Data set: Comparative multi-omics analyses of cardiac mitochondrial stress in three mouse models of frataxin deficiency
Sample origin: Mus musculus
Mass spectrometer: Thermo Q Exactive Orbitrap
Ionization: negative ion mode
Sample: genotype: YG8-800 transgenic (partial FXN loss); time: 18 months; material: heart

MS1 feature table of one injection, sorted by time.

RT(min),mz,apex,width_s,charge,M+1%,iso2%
3.24,112.982,1.5e5,11,-,-,-
3.24,152.996,2.0e4,303,-,-,-
3.26,246.992,2.4e5,11,1,11,-
3.31,115.076,2.9e5,42,1,7,-
3.33,119.030,2.4e4,188,-,-,-
3.35,109.000,5.6e4,31,-,-,-
3.35,172.098,4.4e4,48,-,-,-
3.35,151.009,2.6e4,36,-,-,-
3.35,211.061,2.2e4,15,-,-,-
3.35,117.910,2.1e4,13,-,-,-
3.37,122.025,1.5e5,13,-,-,-
3.37,209.990,5.2e4,23,-,-,-
3.37,118.952,2.0e4,27,-,-,-
3.39,224.894,2.3e5,15,-,-,-
3.42,222.897,2.4e5,15,-,-,-
3.42,121.041,1.7e5,16,1,7,-
3.42,94.925,1.1e5,15,-,-,-
3.42,218.855,4.4e4,11,-,-,-
3.42,181.062,3.8e4,21,-,-,-
3.42,166.888,3.7e4,15,-,-,-
3.42,150.042,3.3e4,144,-,-,-
3.42,346.780,3.0e4,9,-,-,-
3.42,247.871,2.9e4,17,-,-,-
3.42,103.952,2.8e4,16,-,-,-
3.42,245.874,2.7e4,17,-,-,-
3.42,348.777,2.5e4,8,-,-,-
3.42,109.034,2.5e4,116,-,-,-
3.42,326.795,2.4e4,11,-,-,-
3.42,324.798,2.4e4,9,-,-,-
3.42,150.887,2.1e4,16,-,-,-
3.44,215.038,1.8e5,16,1,8,-
3.44,92.928,1.7e5,16,-,-,-
3.44,121.944,9.4e4,31,-,-,-
3.44,122.898,8.3e4,13,-,-,-
3.44,155.017,7.5e4,17,-,-,-
3.46,241.083,1.3e5,23,-,-,-
3.46,226.891,7.0e4,15,-,-,-
3.46,220.853,4.5e4,12,-,-,-
3.48,125.036,1.4e5,24,-,-,-
3.48,156.965,3.9e4,279,-,-,-
3.50,202.029,3.0e4,16,-,-,-
3.53,301.104,7.7e4,23,-,-,-
3.53,300.182,3.2e4,47,-,-,-
3.53,130.059,2.2e4,69,-,-,-
3.55,199.007,2.4e4,16,-,-,-
3.55,149.947,2.3e4,42,-,-,-
3.55,151.009,2.2e4,42,-,-,-
3.59,277.060,1.0e5,18,-,-,-
3.59,304.078,3.2e4,14,-,-,-
3.62,174.023,2.9e4,14,-,-,-
3.66,180.034,1.1e5,14,-,-,-
3.66,279.057,3.1e4,18,-,-,-
3.66,165.078,2.1e4,20,-,-,-
3.71,151.008,2.7e4,34,-,-,-
3.73,183.926,8.2e4,8,-,-,-
3.73,149.061,7.7e4,33,-,-,-
3.73,220.887,3.4e4,5,-,-,-
3.73,185.924,3.1e4,8,-,-,-
3.75,181.051,2.3e4,19,-,-,-
3.80,151.051,9.2e4,26,-,-,-
3.80,175.072,7.4e4,16,-,-,-
3.82,188.986,1.1e5,11,-,-,-
3.82,211.072,3.3e4,18,-,-,-
3.84,119.031,2.2e4,16,-,-,-
3.87,122.025,1.5e5,22,1,8,-
3.87,310.935,2.0e4,103,-,-,-
3.89,308.100,5.4e4,19,-,-,-
3.91,248.079,5.7e4,22,-,-,-
3.96,206.050,2.2e4,16,-,-,-
3.98,149.988,7.7e4,42,-,-,-
3.98,109.000,5.8e4,65,-,-,-
3.98,141.011,2.3e4,119,-,-,-
4.00,114.936,8.4e4,55,-,-,-
4.02,173.118,2.3e4,52,-,-,-
4.02,141.023,2.2e4,56,-,-,-
4.02,150.044,2.1e4,15,-,-,-
4.02,202.108,2.0e4,27,-,-,-
4.14,135.045,1.7e5,27,1,8,-
4.23,149.989,7.1e4,48,-,-,-
4.23,108.974,2.3e4,53,-,-,-
4.23,151.009,2.3e4,29,-,-,-
4.25,165.056,6.8e4,19,-,-,-
4.32,114.936,1.9e5,16,-,-,-
4.32,222.937,6.1e4,300,-,-,-
4.43,101.061,1.9e5,43,1,7,-
4.46,167.837,9.4e4,14,-,-,-
4.46,149.989,7.7e4,31,-,-,-
4.46,172.098,3.6e4,30,-,-,-
4.46,119.030,2.4e4,38,-,-,-
4.46,151.009,2.4e4,27,-,-,-
4.46,141.011,2.3e4,61,-,-,-
4.46,225.796,2.0e4,5,-,-,-
4.48,147.947,2.8e5,9,-,-,-
4.48,125.900,2.1e5,9,-,-,-
4.48,203.869,2.1e5,8,-,-,-
4.48,205.867,1.8e5,8,-,-,-
4.48,149.945,1.4e5,11,-,-,-
4.48,146.908,1.3e5,9,-,-,-
4.48,214.833,1.2e5,8,-,-,-
4.48,212.835,1.1e5,8,-,-,-
4.48,169.834,1.0e5,14,-,-,-
4.48,127.897,7.4e4,12,-,-,-
4.48,148.906,5.3e4,12,-,-,-
4.48,171.832,5.2e4,14,-,-,-
4.48,158.871,5.2e4,12,-,-,-
4.48,216.830,4.8e4,8,-,-,-
4.48,207.865,4.6e4,7,-,-,-
4.48,238.927,4.0e4,8,-,-,-
4.48,160.868,3.2e4,14,-,-,-
4.48,105.955,3.1e4,11,-,-,-
4.48,223.798,3.0e4,11,-,-,-
4.48,134.865,2.2e4,20,-,-,-
4.48,221.800,2.2e4,7,-,-,-
4.48,238.877,2.1e4,5,-,-,-
4.50,103.957,7.9e4,9,-,-,-
4.50,132.868,4.6e4,15,-,-,-
4.50,236.879,2.7e4,5,-,-,-
4.52,109.000,4.8e4,15,-,-,-
4.55,227.067,1.6e5,16,1,10,-
4.55,290.063,6.7e4,15,-,-,-
4.55,485.178,2.9e4,18,-,-,-
4.57,263.044,1.7e5,15,1,12,33
4.57,133.992,2.5e4,12,-,-,-
4.59,151.009,2.3e4,30,-,-,-
4.61,287.088,7.9e4,16,-,-,-
4.61,261.134,4.6e4,30,-,-,-
4.61,262.929,2.8e4,147,-,-,-
4.64,149.989,6.4e4,26,-,-,-
4.64,304.940,2.8e4,183,-,-,-
4.68,210.044,7.1e4,19,-,-,-
4.68,177.048,2.1e4,201,-,-,-
4.79,138.988,2.8e4,345,-,-,-
4.84,203.092,2.7e4,24,-,-,-
4.86,192.067,1.6e5,19,1,11,-
4.86,158.082,1.3e5,38,-,-,-
4.86,194.049,4.8e4,14,-,-,-
4.86,125.900,3.0e4,16,-,-,-
4.88,149.989,6.5e4,11,-,-,-
4.88,122.072,6.3e4,151,-,-,-
4.88,149.946,3.9e4,12,-,-,-
4.91,122.025,1.6e5,67,-,-,-
4.91,151.008,2.6e4,20,-,-,-
4.91,119.030,2.3e4,27,-,-,-
4.93,315.106,2.6e4,20,-,-,-
4.98,119.038,4.4e4,7,-,-,-
4.98,150.043,2.9e4,45,-,-,-
4.98,109.034,2.3e4,53,-,-,-
5.02,237.092,2.8e4,14,-,-,-
5.02,149.001,2.7e4,12,-,-,-
5.04,131.071,1.1e5,18,-,-,-
5.04,149.947,2.1e4,12,-,-,-
5.04,192.991,2.0e4,10,-,-,-
5.07,188.002,3.6e4,11,-,-,-
5.09,159.102,4.1e4,25,-,-,-
5.16,125.900,2.7e4,29,-,-,-
5.16,154.037,2.4e4,16,-,-,-
5.18,151.008,2.3e4,59,-,-,-
5.22,126.936,3.7e4,12,-,-,-
5.24,188.093,2.8e4,13,-,-,-
5.27,158.118,3.5e4,20,-,-,-
5.27,128.933,2.6e4,10,-,-,-
5.27,290.161,2.1e4,14,-,-,-
5.29,141.011,2.7e4,46,-,-,-
5.31,198.975,4.5e4,22,-,-,-
5.31,490.118,3.3e4,17,-,-,-
5.31,320.971,2.8e4,70,-,-,-
5.31,331.089,2.1e4,13,-,-,-
5.33,114.936,1.4e5,16,-,-,-
5.33,190.054,8.7e4,13,-,-,-
5.33,349.096,2.3e4,13,-,-,-
5.33,267.108,1.9e4,10,-,-,-
5.35,238.968,2.2e4,162,-,-,-
5.37,116.972,2.5e5,194,-,-,-
5.37,312.095,2.1e5,16,1,12,-
5.37,430.095,8.9e4,16,-,-,-
5.37,118.969,8.0e4,176,-,-,-
5.37,541.172,5.3e4,13,1,26,-
5.37,324.048,4.0e4,13,-,-,-
5.37,370.075,3.8e4,16,-,-,-
5.37,408.101,3.0e4,18,-,-,-
5.37,141.022,3.0e4,66,-,-,-
5.37,303.063,2.8e4,16,-,-,-
5.37,267.086,2.5e4,14,-,-,-
5.37,134.052,2.2e4,16,-,-,-
5.37,452.078,2.2e4,9,-,-,-
5.39,533.186,1.7e5,14,1,25,-
5.39,348.092,1.6e5,17,-,-,-
5.39,149.988,7.2e4,78,-,-,-
5.39,408.114,7.0e4,16,-,-,-
5.39,109.000,5.5e4,25,-,-,-
5.39,125.900,3.4e4,28,-,-,-
5.39,219.015,2.9e4,107,-,-,-
5.39,134.042,2.5e4,10,-,-,-
5.39,137.967,2.2e4,53,-,-,-
5.39,249.956,2.1e4,190,-,-,-
5.42,280.978,3.1e4,22,-,-,-
5.42,141.012,2.9e4,32,-,-,-
5.42,352.945,2.7e4,59,-,-,-
5.42,163.999,2.0e4,321,-,-,-
5.44,178.051,1.1e5,14,-,-,-
5.44,406.051,3.1e4,18,-,-,-
5.44,208.000,2.0e4,152,-,-,-
5.46,246.981,1.2e5,204,-,-,-
5.50,135.051,1.7e5,22,-,-,-
5.50,368.977,2.4e4,71,-,-,-
5.50,134.042,2.2e4,12,-,-,-
5.53,170.024,6.1e4,13,-,-,-
5.53,247.119,2.6e4,16,-,-,-
5.53,172.021,2.1e4,9,-,-,-
5.55,197.043,9.0e4,12,-,-,-
5.55,286.974,5.3e4,166,-,-,-
5.59,153.981,7.7e4,18,-,-,-
5.64,204.970,1.0e5,314,-,-,-
5.64,141.011,2.7e4,28,-,-,-
5.64,119.030,2.7e4,45,-,-,-
5.66,218.049,3.8e4,12,-,-,-
5.71,194.013,7.3e4,39,-,-,-
5.71,125.900,2.6e4,7,-,-,-
5.73,122.025,1.5e5,51,-,-,-
5.73,210.008,3.3e4,11,-,-,-
5.73,152.012,2.1e4,69,-,-,-
5.75,188.072,3.9e4,13,-,-,-
5.80,181.009,1.8e5,345,-,-,-
5.80,113.049,2.9e4,9,-,-,-
5.82,220.944,2.4e4,86,-,-,-
5.82,202.072,2.2e4,12,-,-,-
5.84,248.058,3.8e4,87,-,-,-
5.84,125.900,2.9e4,8,-,-,-
5.86,114.936,1.3e5,16,-,-,-
5.86,194.049,6.8e4,16,-,-,-
5.86,151.009,2.1e4,34,-,-,-
5.89,176.039,1.8e5,14,-,-,-
5.89,186.113,3.1e4,12,-,-,-
5.89,202.051,2.2e4,13,-,-,-
5.89,119.031,2.1e4,8,-,-,-
5.89,231.135,2.1e4,11,-,-,-
5.91,122.025,1.5e5,7,-,-,-
5.91,109.001,4.2e4,30,-,-,-
5.93,125.900,2.2e4,12,-,-,-
5.95,226.070,3.3e4,11,-,-,-
5.98,410.987,2.6e4,64,-,-,-
6.00,114.936,1.1e5,5,-,-,-
6.00,229.044,2.6e4,10,-,-,-
6.00,148.062,2.1e4,21,-,-,-
6.05,149.989,6.1e4,61,-,-,-
6.05,109.000,5.0e4,25,-,-,-
6.05,264.145,2.6e4,16,-,-,-
6.05,125.900,2.6e4,27,-,-,-
6.07,208.065,1.3e5,11,-,-,-
6.07,147.066,3.8e4,18,-,-,-
6.11,325.065,2.6e5,12,1,13,-
6.11,407.068,1.0e5,12,1,16,-
6.11,347.047,3.8e4,13,-,-,-
6.11,383.024,2.2e4,13,-,-,-
6.11,289.068,2.1e4,10,-,-,-
6.11,487.132,2.0e4,7,-,-,-
6.13,378.061,7.6e4,9,-,-,-
6.13,429.050,5.9e4,18,-,-,-
6.13,301.021,4.1e4,13,-,-,-
6.13,200.056,3.4e4,14,-,-,-
6.13,328.040,2.4e4,10,-,-,-
6.13,244.059,2.3e4,10,-,-,-
6.13,385.074,2.3e4,8,-,-,-
6.13,341.039,2.3e4,9,-,-,-
6.15,122.025,1.5e5,17,-,-,-
6.15,114.936,1.2e5,21,-,-,-
6.15,145.087,2.4e4,40,-,-,-
6.15,360.998,2.3e4,9,-,-,-
6.18,168.005,1.9e5,5,-,-,-
6.18,299.161,2.8e4,13,-,-,-
6.20,180.034,9.8e4,10,-,-,-
6.20,146.908,8.0e4,17,-,-,-
6.20,228.051,5.6e4,10,-,-,-
6.22,341.084,6.3e4,9,-,-,-
6.22,151.061,4.5e4,13,-,-,-
6.22,119.031,3.0e4,49,-,-,-
6.22,181.072,2.0e4,9,-,-,-
6.22,171.043,2.0e4,5,-,-,-
6.24,148.906,3.6e4,18,-,-,-
6.24,232.119,3.1e4,9,-,-,-
6.24,141.011,3.0e4,44,-,-,-
6.26,245.078,6.6e4,10,-,-,-
6.26,177.023,5.7e4,10,-,-,-
6.26,308.074,2.0e4,6,-,-,-
6.28,213.124,1.8e5,12,1,10,-
6.28,263.117,5.2e4,12,-,-,-
6.28,168.066,3.8e4,18,-,-,-
6.28,305.099,3.6e4,9,-,-,-
6.28,281.054,2.8e4,9,-,-,-
6.30,223.076,5.5e4,9,-,-,-
6.30,202.018,5.4e4,33,-,-,-
6.30,273.146,3.7e4,12,-,-,-
6.30,176.981,2.8e4,104,-,-,-
6.30,475.128,2.0e4,9,-,-,-
6.33,125.047,3.8e4,10,-,-,-
6.33,400.197,3.3e4,12,-,-,-
6.35,138.056,7.2e4,12,-,-,-
6.37,217.119,2.9e4,13,-,-,-
6.39,118.918,2.0e5,13,-,-,-
6.39,183.007,3.3e4,12,-,-,-
6.39,119.031,2.6e4,25,-,-,-
6.41,202.108,2.1e5,9,1,10,-
6.41,299.037,1.4e5,9,-,-,-
6.41,293.052,3.7e4,8,-,-,-
6.41,359.046,2.9e4,9,-,-,-
6.41,136.028,2.3e4,7,-,-,-
6.41,403.022,2.2e4,9,-,-,-
6.41,165.055,2.0e4,36,-,-,-
6.41,124.015,2.0e4,262,-,-,-
6.41,274.993,1.9e4,7,-,-,-
6.43,217.034,2.9e5,11,1,7,-
6.43,321.019,8.9e4,11,-,-,-
6.43,192.990,7.3e4,11,-,-,-
6.43,220.009,7.2e4,13,-,-,-
6.43,345.015,5.0e4,42,-,-,-
6.43,171.008,3.6e4,9,-,-,-
6.43,190.091,2.0e4,8,-,-,-
6.46,98.967,1.1e5,15,-,-,-
6.46,100.961,6.3e4,166,-,-,-
6.46,109.000,4.4e4,168,-,-,-
6.46,136.991,4.4e4,13,-,-,-
6.46,157.013,3.9e4,12,-,-,-
6.46,213.088,3.1e4,12,-,-,-
6.46,132.868,2.2e4,13,-,-,-
6.46,151.009,2.1e4,26,-,-,-
6.48,134.895,1.9e5,23,-,-,-
6.48,263.012,7.6e4,102,-,-,-
6.48,136.892,5.6e4,23,-,-,-
6.48,109.001,4.6e4,31,-,-,-
6.48,119.031,2.9e4,41,-,-,-
6.48,463.010,2.1e4,47,-,-,-
6.48,135.895,2.1e4,25,-,-,-
6.50,210.044,3.6e4,9,-,-,-
6.50,125.900,2.0e4,28,-,-,-
6.52,305.023,1.1e5,46,-,-,-
6.52,447.035,6.1e4,35,1,30,-
6.52,328.984,5.8e4,42,-,-,-
6.52,381.008,2.3e4,61,-,-,-
6.52,434.108,2.1e4,67,-,-,-
6.55,365.031,1.1e5,46,1,23,13
6.55,387.026,4.8e4,42,-,-,-
6.55,117.929,3.2e4,35,-,-,-
6.55,262.955,3.0e4,114,-,-,-
6.55,529.038,2.8e4,21,-,-,-
6.55,251.101,2.2e4,47,-,-,-
6.59,275.089,1.2e5,11,-,-,-
6.59,368.977,2.5e4,27,-,-,-
6.59,174.992,2.2e4,79,-,-,-
6.61,234.976,2.9e4,152,-,-,-
6.61,187.109,2.1e4,9,-,-,-
6.61,340.987,2.0e4,19,-,-,-
6.64,116.929,2.4e5,62,-,-,-
6.64,143.991,1.5e5,29,-,-,-
6.64,194.906,1.2e5,28,-,-,-
6.64,114.936,9.9e4,75,-,-,-
6.64,204.066,8.0e4,12,-,-,-
6.64,195.906,2.1e4,28,-,-,-
6.68,253.093,8.5e4,12,-,-,-
6.68,167.046,7.8e4,34,-,-,-
6.68,330.061,2.5e4,98,-,-,-
6.70,162.023,5.2e4,9,-,-,-
6.72,164.064,3.5e4,7,-,-,-
6.72,192.034,3.4e4,10,-,-,-
6.72,320.171,2.7e4,12,-,-,-
6.75,388.086,5.0e4,12,1,29,-
6.75,470.089,3.9e4,12,-,-,-
6.75,552.092,2.6e4,9,-,-,-
6.75,224.028,2.4e4,10,-,-,-
6.77,249.049,1.9e5,13,1,12,-
6.77,222.030,8.8e4,12,-,-,-
6.77,351.132,8.4e4,9,1,17,-
6.77,306.083,5.9e4,10,-,-,-
6.77,328.078,3.5e4,10,-,-,-
6.77,272.125,3.1e4,9,-,-,-
6.77,248.054,3.0e4,16,-,-,-
6.79,147.045,8.1e4,12,-,-,-
6.79,136.015,2.6e4,125,-,-,-
6.79,198.975,2.0e4,44,-,-,-
6.81,164.077,2.6e4,9,-,-,-
6.83,185.007,2.1e4,8,-,-,-
6.85,103.004,7.8e4,13,-,-,-
6.87,200.002,4.0e4,9,-,-,-
6.90,170.997,6.7e4,77,-,-,-
6.90,163.018,6.5e4,9,-,-,-
6.90,235.072,2.8e4,13,-,-,-
6.90,119.031,2.4e4,14,-,-,-
6.90,130.080,2.3e4,11,-,-,-
6.92,201.088,1.3e5,8,-,-,-
6.92,239.140,7.4e4,163,-,-,-
6.92,186.077,5.9e4,10,-,-,-
6.92,486.144,2.9e4,16,-,-,-
6.92,347.034,2.4e4,18,-,-,-
6.94,154.037,4.7e4,29,-,-,-
6.94,137.010,4.6e4,65,-,-,-
6.94,426.136,4.5e4,16,-,-,-
6.94,302.136,3.9e4,13,-,-,-
6.94,141.011,3.9e4,49,-,-,-
6.94,265.030,3.5e4,15,-,-,-
6.94,119.030,3.2e4,43,-,-,-
6.94,170.082,3.2e4,26,-,-,-
